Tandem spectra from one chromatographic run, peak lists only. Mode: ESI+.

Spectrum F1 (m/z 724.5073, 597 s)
588.4425 (3), 588.5275 (24), 589.5344 (12), 685.4331 (100), 686.4393 (33), 687.4407 (6)

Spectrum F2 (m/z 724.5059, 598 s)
588.5294 (28), 589.5404 (16), 590.5404 (5), 685.4371 (100), 686.3379 (4), 686.4389 (35), 687.4481 (6)

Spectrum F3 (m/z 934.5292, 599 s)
146.9819 (47), 273.0957 (10), 465.2299 (7), 603.4823 (9), 603.5296 (13), 604.5447 (6), 625.4638 (13), 625.5118 (42), 626.5218 (21), 749.3564 (8), 749.5125 (30), 750.4323 (7), 750.5161 (20), 783.5916 (6), 808.5795 (100), 809.4781 (6), 809.5952 (46), 810.6172 (8)

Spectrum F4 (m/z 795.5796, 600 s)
146.9805 (23), 158.9636 (4), 164.0081 (5), 184.0722 (100), 185.0753 (7), 226.9507 (12), 588.5314 (6), 625.5230 (9), 723.5034 (4), 723.5301 (5), 749.5118 (14), 750.5074 (8), 780.5471 (5), 782.5742 (11), 783.5891 (6), 786.5933 (13), 787.5722 (5), 787.6053 (6)

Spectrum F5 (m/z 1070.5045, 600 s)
146.9833 (19), 210.9719 (8), 625.4836 (12), 625.5199 (19), 626.5334 (8), 749.5118 (41), 750.5080 (16), 782.5601 (10), 808.4290 (8), 808.5828 (100), 809.3454 (6), 809.4567 (6), 809.4883 (9), 809.5576 (43), 809.5956 (52), 810.5955 (12), 866.5350 (11), 877.5602 (6)

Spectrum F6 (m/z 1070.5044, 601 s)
146.9628 (5), 146.9851 (19), 412.2834 (5), 625.5062 (21), 626.4759 (5), 626.5230 (6), 627.4847 (8), 749.4996 (28), 750.5180 (13), 782.5571 (6), 808.3909 (5), 808.4433 (8), 808.5830 (100), 809.4306 (10), 809.5762 (43), 810.5905 (11), 866.5303 (8), 876.5652 (11)

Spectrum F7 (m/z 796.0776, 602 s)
146.9818 (14), 158.9588 (3), 164.9970 (3), 184.0740 (100), 603.5300 (8), 613.5251 (4), 625.5140 (14), 626.5309 (4), 723.4625 (3), 736.4984 (4), 749.5173 (12), 750.5168 (9), 782.5610 (8), 783.5723 (5), 786.5969 (7), 787.6109 (8), 788.6048 (3), 794.5104 (4)

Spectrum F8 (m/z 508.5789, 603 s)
176.9740 (3), 284.3315 (9), 508.5783 (100)

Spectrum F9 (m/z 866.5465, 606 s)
132.9531 (6), 146.9815 (90), 182.0039 (5), 362.9315 (6), 603.5330 (21), 604.5267 (8), 625.4537 (13), 625.5203 (43), 626.5245 (37), 749.4005 (12), 749.5112 (69), 750.5103 (35), 751.4945 (11), 808.5857 (100), 809.5908 (59), 810.5888 (8), 817.5684 (7), 866.5443 (7)

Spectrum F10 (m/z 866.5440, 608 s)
146.9810 (100), 184.0708 (9), 216.9277 (8), 226.9534 (9), 469.2636 (8), 603.5297 (24), 604.5361 (7), 625.5157 (50), 626.4650 (8), 626.5186 (36), 627.5232 (8), 749.5125 (66), 750.5162 (21), 751.5249 (12), 808.4772 (18), 808.5822 (98), 809.5804 (36), 810.5967 (19)

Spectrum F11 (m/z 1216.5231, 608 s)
146.9828 (10), 625.5126 (13), 749.4968 (11), 750.4552 (5), 750.5300 (6), 783.5712 (7), 808.4285 (10), 808.5874 (100), 809.5267 (15), 809.5854 (43), 810.5525 (9), 810.6185 (12), 811.6458 (5), 832.5795 (5), 876.5751 (13), 877.5872 (10), 878.5800 (5), 944.5671 (7)

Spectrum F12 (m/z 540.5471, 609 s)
106.0820 (4), 134.9801 (4), 135.0056 (6), 202.9534 (4), 226.9505 (6), 256.2639 (5), 538.5378 (14), 540.5453 (100)

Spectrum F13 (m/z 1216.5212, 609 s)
146.9752 (8), 184.0596 (5), 625.4415 (6), 625.5267 (6), 626.5012 (7), 686.4491 (4), 749.5071 (7), 751.4534 (4), 782.5624 (6), 808.5843 (100), 809.4156 (4), 809.5894 (37), 810.6040 (13), 811.5796 (7), 834.6043 (5), 876.5123 (7), 876.5770 (9), 877.5677 (6)

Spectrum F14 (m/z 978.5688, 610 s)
176.0706 (7), 625.4503 (6), 625.5165 (7), 723.4659 (7), 724.4882 (7), 749.4023 (6), 749.5085 (13), 750.5388 (10), 782.5636 (21), 808.2818 (7), 808.3997 (13), 808.4450 (11), 808.5778 (100), 809.5994 (54), 810.5916 (18), 840.4622 (8), 850.5482 (17), 878.5696 (8)

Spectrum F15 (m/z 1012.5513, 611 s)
146.9834 (16), 603.5145 (4), 625.5146 (17), 626.5231 (7), 749.5154 (20), 750.5054 (9), 808.5875 (100), 809.4673 (6), 809.5906 (50), 810.5916 (9), 811.5930 (3), 876.5642 (6), 877.5700 (3)

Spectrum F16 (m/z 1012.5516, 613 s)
146.9824 (16), 604.5416 (3), 625.4146 (4), 625.4615 (4), 625.5185 (17), 626.5193 (9), 749.5074 (22), 750.5172 (14), 751.5110 (5), 808.5884 (100), 809.4370 (3), 809.5901 (53), 810.5667 (10), 810.6031 (13), 811.5789 (4), 811.6044 (6), 876.5580 (3), 876.6025 (4)

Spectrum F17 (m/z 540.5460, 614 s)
135.0026 (17), 256.2408 (4), 270.9960 (3), 283.2794 (4), 309.1893 (3), 312.2902 (3), 383.3411 (3), 537.2573 (3), 540.5500 (100)

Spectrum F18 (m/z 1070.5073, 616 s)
146.9792 (25), 625.5135 (18), 626.5195 (5), 749.4590 (14), 749.5032 (20), 750.4825 (8), 750.5202 (14), 782.5756 (6), 808.5870 (100), 809.4611 (7), 809.5142 (16), 809.5862 (47), 810.5414 (12), 810.5864 (17), 811.6268 (7), 866.5192 (5), 866.5561 (7), 868.4999 (7)

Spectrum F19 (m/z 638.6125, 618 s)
158.9716 (4), 226.9210 (5), 226.9446 (4), 282.2734 (5), 283.2576 (96), 284.2661 (28), 285.2639 (6), 311.2291 (13), 311.2952 (100), 312.2975 (19), 313.2966 (7), 473.2926 (4)

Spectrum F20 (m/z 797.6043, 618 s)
146.9809 (25), 184.0732 (100), 185.0777 (5), 226.9547 (7), 591.5079 (4), 625.4436 (4), 625.5139 (10), 723.5020 (5), 737.5195 (6), 749.4376 (5), 749.4952 (8), 750.5314 (8), 782.5551 (10), 786.5453 (6), 786.5961 (8), 787.5847 (5), 794.5693 (7), 795.5372 (4)

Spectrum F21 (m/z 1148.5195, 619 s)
226.9464 (4), 426.3367 (3), 625.5007 (4), 749.5096 (9), 782.5656 (4), 804.5543 (4), 808.4220 (4), 808.5825 (100), 809.4766 (6), 809.5900 (54), 810.5378 (7), 810.5957 (20), 811.6060 (9), 876.5768 (32), 877.5627 (17), 945.5414 (7), 946.5639 (5), 1080.5359 (3)

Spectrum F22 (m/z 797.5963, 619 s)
146.9824 (26), 158.9664 (7), 183.9702 (4), 184.0730 (100), 185.0780 (6), 226.9503 (6), 599.4912 (6), 625.5198 (10), 626.5126 (7), 735.4883 (4), 749.3797 (5), 749.5065 (11), 750.5159 (6), 782.5640 (12), 783.5839 (5), 786.5987 (16), 795.4921 (4), 795.5511 (5)

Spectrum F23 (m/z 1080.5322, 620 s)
146.9816 (21), 226.9482 (5), 603.5375 (3), 625.5150 (11), 626.5122 (7), 627.5201 (3), 749.5085 (24), 750.4472 (3), 750.5133 (14), 751.5084 (4), 782.5670 (4), 808.4453 (11), 808.5817 (100), 809.5804 (61), 810.5878 (22), 811.6193 (3), 876.5607 (10), 877.5680 (3)

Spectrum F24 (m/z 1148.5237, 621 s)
146.9857 (14), 165.1245 (3), 625.4714 (3), 625.5184 (8), 749.5110 (18), 750.5087 (9), 780.4931 (3), 782.5237 (5), 808.5852 (100), 809.4529 (5), 809.5848 (45), 810.5971 (17), 811.5972 (4), 876.5597 (12), 877.5735 (6), 878.5804 (4), 945.5629 (4)

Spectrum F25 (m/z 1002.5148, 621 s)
146.9804 (17), 226.9478 (6), 599.4849 (10), 625.5084 (20), 626.5224 (11), 749.5193 (28), 750.5033 (23), 751.5023 (8), 783.5541 (8), 808.3063 (6), 808.5044 (19), 808.5810 (100), 809.5919 (68), 810.4724 (9), 810.5809 (16), 811.6075 (7), 866.5010 (10), 868.5266 (6)

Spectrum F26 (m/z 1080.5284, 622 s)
146.9808 (8), 226.9463 (5), 604.5515 (4), 625.5178 (11), 626.5161 (7), 749.5096 (19), 750.5118 (8), 751.5232 (5), 808.3726 (3), 808.5851 (100), 809.3851 (3), 809.4717 (7), 809.5886 (58), 810.5840 (17), 876.5694 (7), 877.5815 (6)

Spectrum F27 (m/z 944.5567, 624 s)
146.9808 (50), 603.5298 (11), 604.5034 (6), 625.5127 (44), 626.5146 (15), 627.5019 (4), 749.5085 (46), 750.5165 (25), 751.5174 (6), 808.5806 (100), 809.4579 (4), 809.5851 (48), 810.5870 (16)

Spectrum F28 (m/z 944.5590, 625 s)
146.9811 (50), 465.2375 (3), 603.5360 (12), 604.5334 (7), 625.5187 (38), 626.5156 (19), 627.5247 (4), 749.3798 (4), 749.5099 (48), 750.4172 (3), 750.5128 (18), 751.5135 (4), 808.3604 (3), 808.5832 (100), 809.5930 (50), 810.5872 (16)

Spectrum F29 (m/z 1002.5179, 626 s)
121.1011 (7), 146.9832 (34), 226.9528 (13), 255.1342 (6), 269.9949 (6), 599.5167 (6), 603.5336 (21), 625.5169 (26), 626.5222 (8), 749.4036 (11), 749.4634 (19), 749.5145 (40), 750.4854 (14), 751.4999 (7), 782.5745 (14), 808.5861 (100), 809.5810 (39), 810.5857 (11)

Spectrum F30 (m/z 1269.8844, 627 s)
135.0383 (7), 701.1828 (6), 749.5208 (8), 783.5853 (8), 808.4034 (8), 808.5811 (100), 809.3318 (8), 809.5878 (51), 810.5948 (23), 811.5922 (5), 834.5995 (7), 876.5680 (14), 877.5550 (17), 877.5973 (11)

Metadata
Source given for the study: animalia
Instrument: maXis
Preparation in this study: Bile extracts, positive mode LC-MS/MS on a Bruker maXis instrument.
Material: bile
Method: positive mode LC-MS/MS, maXis
Data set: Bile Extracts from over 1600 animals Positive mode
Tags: Bile Acids, Animals, Bile Salts
